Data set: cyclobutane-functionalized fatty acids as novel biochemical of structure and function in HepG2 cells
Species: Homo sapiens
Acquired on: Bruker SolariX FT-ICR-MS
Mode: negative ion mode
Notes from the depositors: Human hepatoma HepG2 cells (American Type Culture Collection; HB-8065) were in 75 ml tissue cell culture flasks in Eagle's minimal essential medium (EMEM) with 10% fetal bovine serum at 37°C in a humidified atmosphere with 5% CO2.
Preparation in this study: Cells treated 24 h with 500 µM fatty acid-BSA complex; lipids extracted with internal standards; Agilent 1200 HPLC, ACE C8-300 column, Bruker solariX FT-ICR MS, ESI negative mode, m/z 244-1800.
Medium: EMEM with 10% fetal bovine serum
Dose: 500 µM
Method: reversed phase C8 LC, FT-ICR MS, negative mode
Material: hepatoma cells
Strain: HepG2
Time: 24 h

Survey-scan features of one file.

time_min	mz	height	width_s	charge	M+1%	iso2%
27.40	250.185	1.1e5	93	-	-	-
27.40	727.530	9.2e4	10	-	-	-
27.43	1562.050	9.5e4	11	-	-	-
27.49	794.518	1.4e5	41	-	-	-
27.52	782.550	1.4e5	33	-	-	-
27.54	1403.932	1.2e5	10	-	-	-
27.54	767.499	9.1e4	8	-	-	-
27.57	778.549	1.1e5	17	-	-	-
27.61	855.570	8.3e4	7	-	-	-
27.63	1482.003	9.8e4	11	-	-	-
27.63	845.585	9.5e4	8	-	-	-
27.63	778.513	9.5e4	6	-	-	-
27.64	815.542	8.3e4	6	-	-	-
27.66	871.525	9.8e4	18	-	-	-
27.67	1562.040	1.2e5	13	-	-	-
27.67	1322.270	1.2e5	6	-	-	-
27.67	720.634	1.1e5	6	-	-	-
27.67	828.574	9.9e4	10	-	-	-
27.67	259.527	6.5e4	5	-	-	-
27.69	773.560	1.2e5	11	-	-	-
27.76	777.500	1.4e5	19	-	-	-
27.76	694.604	1.2e5	5	-	-	-
27.76	231.553	7.9e4	7	-	-	-
27.79	766.497	1.5e5	18	-	-	-
27.79	770.569	1.3e5	19	-	-	-
27.79	401.289	7.7e4	14	-	-	-
27.82	750.493	1.1e5	18	-	-	-
27.84	1403.928	1.2e5	13	-	-	-
27.85	669.057	7.8e4	13	-	-	-
27.91	770.533	1.4e5	24	-	-	-
27.91	744.499	9.5e4	11	-	-	-
27.91	745.567	8.5e4	8	-	-	-
27.94	256.866	1.0e5	28	-	-	-
27.96	708.635	1.4e5	10	-	-	-
27.96	855.569	8.5e4	12	-	-	-
27.97	248.528	1.3e5	24	-	-	-
27.97	753.545	1.2e5	11	-	-	-
27.97	750.566	1.0e5	11	-	-	-
27.99	745.514	1.1e5	9	-	-	-
27.99	401.289	6.7e4	6	-	-	-
28.00	744.499	1.2e5	8	-	-	-
28.02	143.715	1.3e5	24	-	-	-
28.02	802.569	1.1e5	12	-	-	-
28.03	813.524	9.2e4	9	-	-	-
28.05	814.539	9.2e4	5	-	-	-
28.05	276.203	6.4e4	19	-	-	-
28.06	1397.277	1.3e5	7	-	-	-
28.06	372.285	9.9e4	24	-	-	-
28.06	819.572	9.0e4	7	-	-	-
28.06	359.767	7.5e4	17	-	-	-
28.08	718.595	9.8e4	9	-	-	-
28.08	866.569	7.1e4	9	-	-	-
28.09	1425.002	1.4e5	20	-	-	-
28.09	769.540	1.1e5	7	-	-	-
28.09	722.535	1.0e5	9	-	-	-
28.11	717.511	1.1e5	13	-	-	-
28.12	718.453	8.7e4	7	-	-	-
28.14	773.561	7.1e4	12	-	-	-
28.14	401.289	5.7e4	6	-	-	-
28.15	777.558	8.9e4	6	-	-	-
28.15	823.583	8.3e4	8	-	-	-
28.20	671.067	1.4e5	35	-	-	-
28.20	807.574	1.3e5	19	-	-	-
28.23	738.490	8.5e4	11	-	-	-
28.24	844.583	1.2e5	9	-	-	-
28.24	852.552	1.1e5	10	-	-	-
28.24	822.580	9.6e4	12	-	-	-
28.27	830.554	1.4e5	5	-	-	-
28.30	975.733	9.5e4	6	-	-	-
28.36	904.697	1.5e5	35	-	-	-
28.36	847.677	9.7e4	6	-	-	-
28.39	899.706	1.2e5	7	-	-	-
28.48	443.878	9.7e4	15	2	75	-
28.50	887.657	1.1e5	11	-	-	-
28.63	877.681	7.1e4	4	-	-	-
28.71	742.520	1.2e5	4	-	-	-
28.72	671.067	1.5e5	21	-	-	-
28.72	954.753	1.2e5	13	-	-	-
28.75	744.537	1.4e5	16	-	-	-
28.80	804.558	1.3e5	23	-	-	-
28.80	267.530	7.1e4	24	-	-	-
28.81	830.571	1.0e5	9	-	-	-
28.83	747.547	1.4e5	21	-	-	-
28.84	915.738	1.5e5	4	-	-	-
28.87	766.520	1.3e5	13	-	-	-
28.87	981.096	1.2e5	10	-	-	-
28.88	776.506	1.4e5	18	-	-	-
28.90	827.082	1.3e5	53	-	-	-
28.97	832.583	6.0e4	7	-	-	-
29.00	955.766	1.4e5	12	-	-	-
29.02	301.268	8.3e4	12	-	-	-
29.06	920.727	1.2e5	13	-	-	-
29.11	806.570	1.2e5	16	-	-	-
29.11	749.564	8.4e4	10	-	-	-
29.14	918.756	1.1e5	5	-	-	-
29.21	822.579	1.1e5	16	-	-	-
29.24	259.192	6.4e4	6	-	-	-
29.26	766.519	1.2e5	9	-	-	-
29.30	459.196	7.7e4	8	-	-	-
29.32	948.756	1.4e5	11	-	-	-
29.32	802.559	8.0e4	10	-	-	-
29.41	776.553	8.7e4	10	-	-	-
29.47	802.558	9.9e4	9	-	-	-
29.47	744.535	6.5e4	4	-	-	-
29.50	750.566	8.2e4	7	-	-	-
29.56	822.580	8.6e4	5	-	-	-
29.59	959.797	1.2e5	9	-	-	-
29.59	259.192	7.8e4	34	-	-	-
29.66	777.510	1.1e5	7	-	-	-
29.68	716.506	1.1e5	13	-	-	-
29.72	830.570	1.1e5	18	-	-	-
29.75	776.553	1.3e5	5	-	-	-
29.77	747.547	1.3e5	56	-	-	-
29.77	855.570	1.2e5	17	-	-	-
29.78	830.556	1.5e5	10	-	-	-
29.78	904.698	1.0e5	16	-	-	-
29.86	802.519	1.3e5	12	-	-	-
29.86	766.520	1.3e5	32	-	-	-
29.95	459.196	8.2e4	7	-	-	-
30.03	904.698	1.2e5	11	-	-	-
30.05	258.858	1.4e5	169	-	-	-
30.05	888.712	1.0e5	15	-	-	-
30.06	858.654	1.3e5	66	-	-	-
30.06	267.530	9.4e4	501	-	-	-
30.09	780.572	9.2e4	8	-	-	-
30.14	802.519	1.3e5	6	-	-	-
30.17	259.192	7.5e4	13	-	-	-
30.18	459.196	7.4e4	7	-	-	-
30.24	747.547	1.5e5	69	-	-	-
30.24	802.559	1.2e5	53	-	-	-
30.24	716.507	1.1e5	31	-	-	-
30.24	776.496	7.8e4	6	-	-	-
30.32	820.531	8.9e4	8	-	-	-
30.35	779.534	8.2e4	13	-	-	-
30.38	671.067	1.1e5	12	-	-	-
30.39	794.518	8.8e4	8	-	-	-
30.41	750.565	1.1e5	10	-	-	-
30.42	719.526	9.8e4	6	-	-	-
30.47	830.558	1.3e5	33	-	-	-
30.50	780.571	1.2e5	40	-	-	-
30.56	742.521	1.4e5	10	-	-	-
30.56	777.510	1.2e5	10	-	-	-
30.57	776.553	9.1e4	13	-	-	-
30.69	805.557	1.4e5	6	-	-	-
30.71	766.520	1.4e5	23	-	-	-
30.72	766.497	9.5e4	18	-	-	-
30.74	818.569	8.6e4	5	-	-	-
30.81	855.569	9.0e4	7	-	-	-
30.81	459.196	7.6e4	6	-	-	-
30.84	981.097	1.1e5	26	-	-	-
30.86	827.081	1.4e5	36	-	-	-
30.86	719.526	8.1e4	14	-	-	-
30.92	802.519	1.3e5	24	-	-	-
30.93	777.510	1.2e5	8	-	-	-
30.95	807.573	1.2e5	16	-	-	-
30.98	820.532	1.3e5	26	-	-	-
30.98	794.517	1.2e5	19	-	-	-
30.99	855.571	9.9e4	7	-	-	-
30.99	259.192	7.2e4	47	-	-	-
31.08	805.560	8.7e4	8	-	-	-
31.10	858.654	1.2e5	39	-	-	-
31.11	716.507	8.1e4	8	-	-	-
31.13	827.082	1.4e5	55	-	-	-
31.14	742.521	1.4e5	45	-	-	-
31.17	459.196	1.2e5	19	-	-	-
31.19	671.067	1.4e5	43	-	-	-
31.19	844.508	1.3e5	21	-	-	-
31.28	766.520	1.4e5	20	-	-	-
31.28	777.510	1.1e5	5	-	-	-
31.29	766.497	8.6e4	11	-	-	-
31.38	802.519	1.2e5	10	-	-	-
31.40	830.556	8.7e4	14	-	-	-
31.44	671.067	1.1e5	16	-	-	-
31.44	776.553	7.7e4	5	-	-	-
31.56	820.532	1.2e5	17	-	-	-
31.58	766.497	7.9e4	18	-	-	-
31.64	459.196	1.1e5	19	-	-	-
31.65	742.521	9.8e4	8	-	-	-
31.70	802.519	1.1e5	11	-	-	-
31.73	766.520	9.7e4	10	-	-	-
31.76	858.598	8.9e4	6	-	-	-
31.77	855.570	1.3e5	37	-	-	-
31.80	802.558	1.2e5	52	-	-	-
31.85	832.586	1.0e5	22	-	-	-
31.88	844.508	1.4e5	5	-	-	-
31.88	747.547	1.2e5	24	-	-	-
31.88	767.500	1.0e5	14	-	-	-
31.89	766.520	1.0e5	5	-	-	-
31.90	820.532	1.1e5	24	-	-	-
31.96	805.560	1.0e5	13	-	-	-
31.96	981.096	9.6e4	17	-	-	-
31.99	792.511	9.9e4	8	-	-	-
32.11	718.522	1.2e5	20	-	-	-
32.13	459.196	9.1e4	15	-	-	-
32.14	804.558	1.5e5	9	1	62	-
32.16	258.858	1.1e5	248	-	-	-
32.17	830.556	1.2e5	46	-	-	-
32.19	807.574	1.4e5	9	-	-	-
32.19	802.558	1.2e5	11	-	-	-
32.20	832.586	1.0e5	10	-	-	-
